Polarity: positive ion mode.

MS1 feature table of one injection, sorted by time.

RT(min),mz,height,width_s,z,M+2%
18.07,490.719,1.5e1,8,-,-
18.07,191.928,1.3e1,8,-,-
18.07,166.449,1.2e1,4,-,-
18.08,165.450,4.8e1,6,-,-
18.08,387.827,1.4e1,7,-,-
18.08,134.477,1.2e1,6,-,-
18.08,235.943,1.1e1,5,-,-
18.09,310.845,4.7e1,17,-,-
18.09,443.773,1.1e1,4,-,-
18.10,304.885,2.1e1,4,-,-
18.10,273.897,1.1e1,3,-,-
18.10,165.448,4.6e1,17,2,-
18.10,275.891,3.2e1,7,-,-
18.10,318.795,1.1e1,6,-,-
18.11,156.967,2.6e1,4,-,-
18.11,285.888,2.0e1,5,-,-
18.12,287.891,5.2e1,3,-,-
18.12,117.934,2.3e1,9,-,-
18.12,223.912,1.9e1,7,-,-
18.13,100.508,2.0e1,10,-,-
18.13,140.959,1.5e1,4,-,-
18.14,293.844,5.3e1,10,-,-
18.14,149.954,1.8e1,4,-,-
18.15,415.738,2.2e1,3,-,-
18.15,185.965,2.1e1,3,-,-
18.16,259.887,2.9e1,11,-,-
18.16,293.849,4.7e1,17,-,-
18.16,304.888,2.0e1,6,-,-
18.16,206.926,1.2e1,6,-,-
18.17,412.755,2.4e1,3,-,-
18.17,244.867,1.8e1,2,-,-
18.18,236.943,1.6e1,4,-,-
18.18,153.945,1.3e1,8,-,-
18.21,140.958,1.8e1,4,-,-
18.21,318.795,1.6e1,4,-,-
18.21,276.899,1.5e1,4,-,-
18.21,408.786,3.4e1,8,-,-
18.22,149.953,1.6e1,3,-,-
18.22,144.935,1.6e1,15,-,-
18.22,412.747,1.2e1,5,-,-
18.23,263.864,4.0e1,7,-,-
18.24,414.748,3.9e1,8,-,-
18.24,263.870,3.2e1,5,-,-
18.24,210.927,1.6e1,11,-,-
18.25,334.872,3.5e1,3,-,-
18.25,235.873,1.4e1,3,-,-
18.26,111.972,5.2e1,9,-,-
18.26,336.860,2.4e1,5,-,-
18.26,318.789,1.8e1,5,-,-
18.26,146.978,1.1e1,6,-,-
18.26,165.450,2.1e1,3,-,-
18.27,256.895,1.6e1,4,-,-
18.27,184.988,1.4e1,6,-,-
18.28,480.696,1.1e1,4,-,-
18.29,338.841,3.7e1,9,-,-
18.30,293.847,4.3e1,7,-,-
18.30,408.782,2.9e1,5,-,-
18.31,275.887,2.2e1,6,-,-
18.31,140.956,1.3e1,4,-,-
18.32,241.883,1.9e1,5,-,-
18.32,144.985,1.2e1,6,-,-
18.32,287.887,3.8e1,6,-,-
18.32,125.964,1.2e1,4,-,-
18.33,247.876,1.2e1,3,-,-
18.34,100.937,1.4e1,3,-,-
18.35,145.930,3.4e1,6,-,-
18.35,293.843,2.2e1,5,-,-
18.37,310.852,2.7e1,5,-,-
18.37,108.961,1.1e1,13,-,-
18.38,217.864,1.1e1,5,-,-
18.39,263.867,3.0e1,14,1,-
18.40,186.958,4.8e1,20,-,-
18.40,408.783,2.5e1,3,-,-
18.41,118.946,3.9e1,9,-,-
18.41,163.946,1.7e1,4,-,-
18.42,453.775,1.2e1,7,-,-
18.43,117.934,3.4e1,4,-,-
18.43,112.960,1.9e1,11,-,-
18.43,156.971,1.2e1,4,-,-
18.46,235.869,1.4e1,5,-,-
18.47,182.980,3.3e1,6,-,-
18.48,159.968,2.5e1,6,-,-
18.48,135.945,2.5e1,9,-,-
18.48,111.969,2.6e1,3,-,-
18.48,241.882,1.9e1,3,-,-
18.49,100.932,2.2e1,9,-,-
18.49,259.879,1.9e1,2,-,-
18.49,115.963,1.8e1,4,-,-
18.50,115.973,1.8e1,4,-,-
18.51,262.861,1.3e1,5,-,-
18.53,363.788,1.3e1,4,-,-
18.54,145.931,4.3e1,8,-,-
18.54,193.924,3.8e1,9,-,-
18.54,338.847,2.2e1,6,-,-
18.54,195.916,1.4e1,4,-,-
18.54,135.947,3.0e1,10,-,-
18.54,114.970,2.8e1,11,-,-
18.56,246.862,3.3e1,5,-,-
18.56,263.865,3.3e1,7,-,-
18.56,100.933,2.1e1,10,-,-
18.59,234.944,1.2e1,5,-,-
18.60,142.961,3.7e1,7,-,-
18.60,262.861,1.4e1,5,-,-
18.61,111.971,1.5e1,14,-,-
18.65,241.885,1.2e1,12,-,-
18.69,258.887,3.7e1,6,-,-
18.70,142.963,3.4e1,18,-,-
18.70,135.949,2.9e1,4,-,-
18.70,163.941,1.8e1,4,-,-
18.71,143.959,4.3e1,5,-,-
18.72,146.940,2.9e1,24,-,-
18.75,193.920,2.5e1,7,-,-
18.75,107.950,2.1e1,25,-,-
18.76,414.734,1.9e1,4,-,-
18.76,263.868,1.4e1,6,-,-
18.76,145.931,4.3e1,4,-,-
18.77,111.975,1.8e1,6,-,-
18.78,130.967,4.8e1,9,-,-
18.78,100.935,2.8e1,21,-,-
18.80,111.024,1.1e1,4,-,-
18.81,163.945,1.9e1,3,-,-
18.82,145.936,3.7e1,4,-,-
18.82,114.964,1.7e1,4,-,-
18.83,235.871,1.2e1,10,-,-
18.84,193.923,2.2e1,4,-,-
18.86,163.942,2.3e1,5,-,-
18.87,146.940,3.7e1,9,-,-
18.92,146.936,2.8e1,12,-,-
18.94,241.887,1.2e1,5,-,-
18.95,143.960,3.8e1,16,-,-
18.97,130.968,4.3e1,31,-,-
18.98,414.743,1.5e1,8,-,-
18.99,145.931,4.9e1,17,-,-
18.99,163.940,2.0e1,16,-,-
19.00,235.867,1.2e1,5,-,-
19.06,246.865,1.2e1,3,-,-
19.07,142.965,2.1e1,6,-,-
19.08,128.955,3.8e1,4,-,-
19.08,186.962,2.5e1,7,-,-
19.09,100.933,2.7e1,8,-,-
19.09,263.866,2.0e1,10,-,-
19.12,114.963,1.7e1,3,-,-
19.14,139.962,1.6e1,4,-,-
19.14,146.938,2.9e1,23,-,-
19.16,114.969,1.8e1,10,-,-
19.20,275.894,1.0e1,5,-,-
19.21,139.964,1.6e1,5,-,-
19.21,235.874,1.2e1,4,-,-
19.25,107.954,3.0e1,6,-,-
19.25,139.969,1.7e1,13,-,-
19.25,139.030,1.2e1,3,-,-
19.25,114.962,1.2e1,5,-,-
19.25,258.883,2.5e1,4,-,-
19.25,111.026,1.2e1,2,-,-
19.26,146.942,2.3e1,5,-,-
19.28,145.931,5.1e1,18,-,-
19.29,263.864,1.3e1,6,-,-
19.32,186.955,2.0e1,3,-,-
19.33,262.862,1.4e1,4,-,-
19.33,149.958,1.1e1,5,-,-
19.34,163.940,1.5e1,6,-,-
19.36,142.961,1.8e1,6,-,-
19.36,258.885,1.7e1,6,-,-
19.36,193.920,1.1e1,5,-,-
19.42,130.965,3.6e1,6,-,-
19.44,100.930,1.5e1,8,-,-
